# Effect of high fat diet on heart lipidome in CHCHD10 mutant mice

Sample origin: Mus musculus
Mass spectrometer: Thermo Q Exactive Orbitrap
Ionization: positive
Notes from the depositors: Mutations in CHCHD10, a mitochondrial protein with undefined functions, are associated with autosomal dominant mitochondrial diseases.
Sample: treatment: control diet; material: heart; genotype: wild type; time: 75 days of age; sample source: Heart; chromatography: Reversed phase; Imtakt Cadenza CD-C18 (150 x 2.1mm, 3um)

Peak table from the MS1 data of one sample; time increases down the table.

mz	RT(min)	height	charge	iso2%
720.6716	21.10	5.1e5	1	-
745.6220	21.10	5.1e5	-	-
960.7330	21.10	4.7e5	1	-
876.6835	21.10	4.6e5	1	-
553.3895	21.10	4.4e5	-	-
803.5777	21.10	4.3e5	-	-
931.6898	21.10	4.2e5	-	-
944.7902	21.10	3.9e5	-	-
685.4349	21.10	2.9e5	-	-
438.3785	21.10	2.8e5	-	-
745.5926	21.10	2.7e5	-	-
769.4222	21.10	2.7e5	-	-
610.6254	21.12	2.8e6	1	10
624.6419	21.12	2.6e6	1	7
609.6039	21.12	2.4e6	1	-
982.7158	21.12	5.0e5	1	-
608.5884	21.12	4.2e5	-	-
830.6619	21.14	4.2e6	1	-
588.5713	21.14	3.1e6	1	10
628.5634	21.14	2.4e6	1	10
1158.7841	21.14	7.0e5	1	30
738.6001	21.14	6.7e5	1	-
792.6681	21.14	6.4e5	1	-
1136.8020	21.14	5.6e5	1	-
728.6377	21.14	4.3e5	1	-
779.6010	21.14	3.9e5	-	-
743.5567	21.14	3.5e5	-	-
618.5455	21.14	3.2e5	-	-
724.6086	21.14	2.8e5	-	-
874.7340	21.14	2.7e5	-	-
832.6629	21.16	5.0e6	1	13
810.6811	21.16	2.5e6	1	-
848.6386	21.16	7.1e5	1	-
387.2889	21.16	5.1e5	-	-
744.5893	21.16	3.6e5	-	-
827.6990	21.18	5.1e6	1	18
804.6464	21.18	1.4e6	1	-
800.6517	21.18	6.1e5	-	-
552.5139	21.18	3.2e5	-	-
849.6806	21.20	9.4e5	1	-
569.5692	21.20	3.5e5	-	-
932.7906	21.22	6.0e5	1	-
784.6655	21.24	6.1e6	1	14
833.7093	21.24	2.8e6	1	14
811.6618	21.24	2.2e6	1	-
766.6542	21.24	1.7e6	1	18
774.6368	21.24	9.5e5	1	-
822.6233	21.24	8.7e5	-	-
880.6770	21.24	6.2e5	1	-
855.6931	21.24	5.4e5	-	-
604.6022	21.24	4.1e5	-	-
960.8117	21.24	2.9e5	-	-
658.5796	21.24	2.6e5	-	-
839.6385	21.26	3.1e6	1	22
908.6427	21.26	1.9e6	1	18
698.5924	21.26	7.5e5	1	-
735.5324	21.26	5.5e5	1	-
822.6731	21.26	5.0e5	-	-
881.6236	21.26	5.0e5	1	49
862.6322	21.26	3.7e5	-	-
1010.7488	21.26	3.1e5	-	-
891.6542	21.28	8.8e5	1	-
858.6361	21.28	6.3e5	1	98
743.7040	21.28	4.4e5	1	-
900.6014	21.28	2.7e5	-	-
714.6024	21.30	5.9e6	1	-
719.5578	21.30	2.0e6	1	15
878.6984	21.30	7.3e5	1	-
824.1665	21.30	7.2e5	-	-
754.6543	21.30	6.6e5	1	-
697.5753	21.30	5.7e5	-	-
569.5133	21.30	5.6e5	-	-
752.5043	21.30	4.4e5	-	-
854.6017	21.30	3.0e5	-	-
652.5514	21.30	3.0e5	-	-
882.6898	21.30	2.7e5	-	-
551.5029	21.32	4.8e6	1	8
690.5971	21.32	1.5e6	-	-
627.5345	21.32	1.5e6	1	-
607.4694	21.32	1.5e6	1	-
1186.0173	21.32	1.5e6	1	34
678.5661	21.32	6.3e5	1	-
676.5863	21.32	5.6e5	1	-
704.6170	21.32	5.2e5	1	-
829.6873	21.32	5.2e5	-	-
287.2364	21.32	3.9e5	-	-
718.6354	21.32	3.4e5	-	-
595.5292	21.34	4.2e6	1	-
912.7057	21.34	1.5e6	1	21
832.6193	21.34	1.2e6	1	-
361.2731	21.34	1.1e6	1	-
651.5318	21.34	7.0e5	1	-
895.6853	21.34	3.6e5	-	-
917.6628	21.34	3.5e5	-	-
1074.7715	21.34	2.9e5	-	-
663.6326	21.34	2.8e5	-	-
625.5166	21.34	2.8e5	-	-
808.6199	21.36	4.5e6	1	-
725.3959	21.36	1.4e6	1	-
646.5758	21.36	1.0e6	1	-
830.6028	21.36	9.6e5	1	-
654.6029	21.36	5.7e5	1	-
746.3253	21.36	4.2e5	-	-
290.2685	21.36	3.0e5	-	-
621.5446	21.38	5.6e6	1	10
918.6951	21.38	1.7e6	1	27
958.8063	21.38	9.3e5	1	-
711.5139	21.38	4.9e5	1	-
856.6774	21.40	1.5e6	1	16
798.6342	21.40	6.7e5	1	-
984.8224	21.40	6.3e5	1	-
712.6095	21.40	5.0e5	-	-
655.5652	21.40	4.4e5	-	-
580.5271	21.40	3.1e5	-	-
265.2523	21.40	3.0e5	-	-
980.7880	21.40	2.9e5	1	-
597.5359	21.40	2.8e5	-	-
680.6183	21.42	8.4e5	1	-
702.4883	21.42	6.5e5	1	-
738.6240	21.42	3.0e5	-	-
701.4849	21.42	2.8e5	-	-
610.5763	21.42	2.8e5	-	-
850.6308	21.42	2.7e5	-	-
704.5819	21.42	2.7e5	-	-
728.5044	21.44	1.2e6	1	-
365.3047	21.48	9.1e5	-	-
1071.3282	21.48	3.2e5	1	-
598.5592	21.48	3.0e5	-	-
1070.3274	21.48	2.9e5	-	-
767.5378	21.48	2.8e5	-	-
629.5499	21.49	3.1e6	1	12
685.5166	21.49	3.0e6	1	16
647.5601	21.49	1.9e6	1	11
810.6374	21.49	1.2e6	1	-
367.3204	21.49	1.1e6	1	-
740.6169	21.49	1.0e6	1	31
751.5623	21.49	8.5e5	1	22
996.7315	21.49	5.9e5	1	-
834.6359	21.49	5.4e5	-	-
854.6968	21.49	4.4e5	-	-
754.5202	21.49	4.2e5	-	-
713.6125	21.49	3.1e5	-	-
700.5867	21.49	2.8e5	-	-
693.6204	21.49	2.7e5	-	-
632.5377	21.51	3.5e6	1	16
746.6414	21.51	1.9e6	1	12
638.6170	21.51	1.5e6	1	-
558.5608	21.51	1.3e6	1	-
684.5718	21.51	8.4e5	1	-
974.7504	21.51	7.4e5	1	-
772.6564	21.51	6.1e5	-	-
552.5717	21.51	5.6e5	1	-
706.6335	21.51	3.7e5	-	-
702.6035	21.51	2.9e5	-	-
668.5943	21.53	4.8e6	1	10
695.7016	21.53	2.9e6	1	13
337.2733	21.53	2.8e6	1	-
681.6859	21.53	2.2e6	1	13
1188.1564	21.53	1.8e6	1	35
652.6348	21.53	1.1e6	1	-
726.6243	21.53	7.8e5	1	-
667.6667	21.53	6.6e5	1	-
578.6589	21.53	6.6e5	1	-
747.7325	21.53	5.6e5	1	-
701.5421	21.53	5.2e5	1	-
733.7172	21.53	4.3e5	1	-
264.2680	21.53	3.9e5	-	-
690.6487	21.53	3.6e5	1	-
745.5738	21.53	3.3e5	-	-
802.5718	21.53	2.9e5	-	-
845.6811	21.55	5.3e6	1	7
626.6074	21.55	4.4e5	-	-
561.5247	21.55	2.8e5	-	-
758.6046	21.57	4.1e6	1	-
781.5909	21.57	7.3e5	-	-
579.5346	21.57	6.3e5	1	-
536.1654	21.57	2.7e5	-	-
818.6623	21.59	5.6e6	1	38
714.6025	21.59	4.3e6	1	-
732.5892	21.59	2.0e6	1	-
719.5580	21.59	1.4e6	1	-
752.6393	21.59	9.0e5	-	-
754.5700	21.59	5.1e5	1	-
658.5531	21.61	2.0e6	1	18
721.7171	21.61	1.5e6	1	13
707.7020	21.61	1.0e6	1	16
866.6600	21.61	8.6e5	-	-
735.5319	21.61	4.8e5	-	-
584.5767	21.61	4.8e5	1	-
693.6858	21.61	4.5e5	-	-
863.6962	21.61	3.6e5	1	-
894.6935	21.63	3.4e6	1	-
841.7150	21.63	2.7e6	1	15
693.5423	21.63	2.0e6	1	-
874.6525	21.63	2.0e6	1	44
664.6327	21.63	1.1e6	1	-
830.7070	21.63	8.1e5	1	-
709.5152	21.63	8.1e5	1	-
678.6505	21.63	7.4e5	1	-
904.7589	21.63	6.5e5	-	-
852.6874	21.63	5.9e5	1	-
841.6516	21.63	4.0e5	-	-
729.6889	21.63	2.6e5	-	-
803.6993	21.65	3.7e6	1	13
798.6813	21.65	1.7e6	1	-
774.6352	21.65	6.0e5	1	-
780.6669	21.65	5.9e5	1	-
897.6410	21.65	4.8e5	1	-
825.6796	21.65	4.8e5	1	-
753.6429	21.65	4.6e5	-	-
838.1823	21.67	1.5e6	1	-
1026.7731	21.67	1.4e6	1	26
905.6685	21.67	9.1e5	1	-
575.5032	21.67	8.0e5	1	-
768.6279	21.67	7.1e5	1	-
743.7045	21.67	6.1e5	1	-
867.6627	21.67	4.6e5	-	-
895.6392	21.67	4.3e5	-	-
785.6238	21.67	4.1e5	-	-
914.6162	21.67	3.3e5	1	-
853.6541	21.69	4.6e6	1	23
922.6588	21.69	2.2e6	1	19
760.6199	21.69	1.6e6	1	10
779.6574	21.69	7.0e5	-	-
1024.7654	21.69	6.0e5	1	-
1031.7276	21.69	5.6e5	1	-
1052.7880	21.69	4.9e5	1	-
783.6087	21.69	4.9e5	-	-
835.1776	21.69	3.6e5	-	-
880.1706	21.69	3.6e5	2	-
938.6331	21.69	3.3e5	-	-
931.7775	21.69	3.2e5	-	-
760.6572	21.71	4.3e5	1	-
734.6008	21.71	3.6e5	-	-
598.5585	21.71	3.5e5	-	-
899.6511	21.71	2.7e5	1	-
784.6202	21.73	7.8e5	-	-
896.6373	21.73	6.1e5	-	-
363.2889	21.73	3.7e5	-	-
740.6419	21.75	1.4e6	1	-
385.2734	21.75	9.0e5	1	-
676.5865	21.75	8.7e5	1	-
671.5526	21.75	4.4e5	-	-
905.7619	21.75	4.1e5	-	-
674.5800	21.75	3.7e5	-	-
1074.7874	21.75	3.3e5	1	-
1054.7867	21.75	3.1e5	1	-
745.5953	21.75	3.1e5	-	-
790.6703	21.75	3.1e5	1	-
670.5764	21.77	1.8e6	1	-
892.6750	21.77	5.4e5	1	-
712.5360	21.77	4.0e5	1	-
646.5767	21.77	3.7e5	-	-
493.3887	21.77	3.4e5	-	-
681.5426	21.77	3.2e5	-	-
591.5341	21.77	2.9e5	-	-
652.5874	21.79	2.7e6	1	10
766.6556	21.79	2.7e6	1	17
626.5715	21.79	1.1e6	1	-
850.6732	21.79	9.7e5	1	-
631.5272	21.79	8.3e5	-	-
828.6470	21.79	7.0e5	1	-
771.6107	21.79	6.7e5	1	-
1076.7910	21.79	6.6e5	1	38
675.5324	21.79	6.0e5	1	-
797.6262	21.79	4.8e5	1	-
930.7757	21.79	4.6e5	-	-
353.3046	21.79	3.0e5	-	-
673.5168	21.79	3.0e5	-	-
467.3729	21.79	2.8e5	-	-
792.6711	21.81	2.0e6	1	-
666.6390	21.81	1.5e6	1	12
657.5430	21.81	1.3e6	-	-
688.6212	21.81	5.7e5	1	-
389.3048	21.81	3.0e5	-	-
617.5496	21.81	2.7e5	-	-
1081.7454	21.81	2.6e5	1	-
580.6391	21.83	3.7e6	1	10
740.6158	21.83	1.2e6	1	-
745.5705	21.83	7.4e5	1	-
596.5979	21.85	1.5e6	-	-
784.6654	21.85	7.6e5	1	-
810.6821	21.85	7.6e5	1	-
716.6185	21.87	5.2e6	1	14
721.5737	21.87	2.4e6	1	16
852.6474	21.87	1.7e6	-	-
802.6318	21.87	1.5e6	1	16
737.5479	21.87	6.5e5	1	17
986.8380	21.87	4.9e5	1	29
960.8220	21.87	4.9e5	1	-
824.6142	21.87	4.8e5	1	-
699.5910	21.87	4.5e5	1	-
618.5789	21.87	3.5e5	1	-
874.6265	21.87	3.2e5	1	-
841.6903	21.87	2.7e5	-	-
678.6037	21.89	7.7e5	1	18
683.5589	21.89	3.2e5	1	-
695.5581	21.91	3.1e6	1	14
640.6236	21.91	1.8e6	1	-
655.5671	21.91	1.4e6	1	-
672.5929	21.91	9.7e5	1	-
832.6771	21.91	9.2e5	1	-
692.6098	21.91	9.1e5	-	-
711.5321	21.91	7.9e5	-	-
677.5480	21.91	7.5e5	1	-
662.6053	21.91	6.4e5	1	-
709.7174	21.91	4.9e5	1	-
660.6301	21.91	4.3e5	1	-
652.6327	21.91	3.3e5	1	-
909.7135	21.91	3.1e5	-	-
858.6932	21.93	1.1e6	1	19
704.5827	21.93	2.9e5	1	-
797.4547	21.93	2.8e5	-	-
756.6708	21.93	2.6e5	1	-
902.7441	21.95	7.2e5	1	-
648.5924	21.95	4.5e5	1	-
908.7047	21.95	3.1e5	-	-
818.7183	21.97	2.4e6	1	-
794.6862	21.97	1.5e6	1	15
653.5488	21.97	5.1e5	-	-
628.5524	21.97	3.7e5	-	-
907.6994	21.97	3.4e5	-	-
678.6504	21.97	3.3e5	1	-
572.5761	21.97	2.8e5	-	-
834.6786	21.99	6.0e6	1	16
812.6969	21.99	4.9e6	1	15
654.5686	21.99	7.5e5	-	-
850.6561	21.99	5.3e5	1	-
680.7024	22.01	6.0e6	1	12
666.6857	22.01	1.4e6	1	-
851.6962	22.01	1.2e6	1	15
652.6735	22.01	8.4e5	1	-
651.6503	22.01	6.0e5	-	-
928.7606	22.01	4.8e5	1	-
637.6363	22.01	4.6e5	-	-
782.6864	22.01	3.6e5	1	-
592.6755	22.03	4.2e6	1	11
747.5882	22.03	3.8e5	1	-
596.5967	22.05	1.6e6	1	8
680.5826	22.05	1.2e6	1	10
742.6341	22.05	1.1e6	1	17
906.2585	22.07	4.6e6	1	81
1055.7255	22.07	5.5e5	1	-
885.7126	22.07	4.1e5	-	-
771.7364	22.07	2.7e5	-	-
1028.7885	22.09	3.7e6	1	27
687.5319	22.09	2.3e6	1	16
577.5188	22.09	2.0e6	1	-
1033.7434	22.09	2.0e6	1	26
804.6827	22.09	1.6e6	1	-
706.5977	22.09	9.6e5	1	14
756.5358	22.09	5.4e5	1	-
575.5035	22.09	4.2e5	1	-
993.7515	22.09	3.6e5	1	-
831.6924	22.09	3.6e5	-	-
708.6496	22.09	3.4e5	1	-
1002.7737	22.09	2.8e5	1	-
367.3203	22.11	4.2e6	1	-
649.5760	22.11	1.6e6	1	12
774.3560	22.11	9.9e5	1	-
635.5004	22.11	5.8e5	1	-
758.3822	22.11	5.1e5	-	-
730.5191	22.11	5.1e5	1	-
838.6245	22.11	3.9e5	1	-
880.7091	22.11	2.7e5	-	-
341.3045	22.13	4.8e6	1	-
619.5271	22.13	3.7e6	1	9
994.8212	22.13	3.5e6	1	27
579.5345	22.13	3.4e6	1	-
661.5165	22.13	2.2e6	1	14
313.2732	22.13	2.0e6	1	-
753.4275	22.13	1.6e6	1	-
623.5613	22.13	1.4e6	1	15
911.7293	22.13	7.1e5	1	-
594.5811	22.13	7.1e5	1	-
1016.8043	22.13	5.2e5	1	-
682.6342	22.13	3.6e5	-	-
1095.9421	22.13	3.6e5	1	-
854.6896	22.13	3.4e5	1	-
597.5442	22.13	2.6e5	-	-
674.6053	22.15	4.4e5	-	-
937.7438	22.15	3.8e5	1	-
817.6515	22.15	3.3e5	-	-
686.5847	22.17	1.2e6	1	-
581.5509	22.17	1.1e6	1	-
563.5390	22.17	9.4e5	1	-
706.6786	22.17	5.2e5	1	-
697.5731	22.19	2.7e6	1	9
749.7483	22.19	1.7e6	1	13
657.5799	22.19	1.5e6	1	13
735.7326	22.19	1.1e6	1	-
1054.8046	22.19	8.8e5	1	40
675.5882	22.19	6.1e5	1	-
894.6918	22.19	5.7e5	1	-
787.6386	22.19	4.1e5	-	-
713.5493	22.19	4.0e5	1	-
756.6118	22.19	3.9e5	1	-
1059.7585	22.19	3.7e5	1	-
566.5892	22.19	3.4e5	-	-
537.5233	22.19	2.9e5	-	-
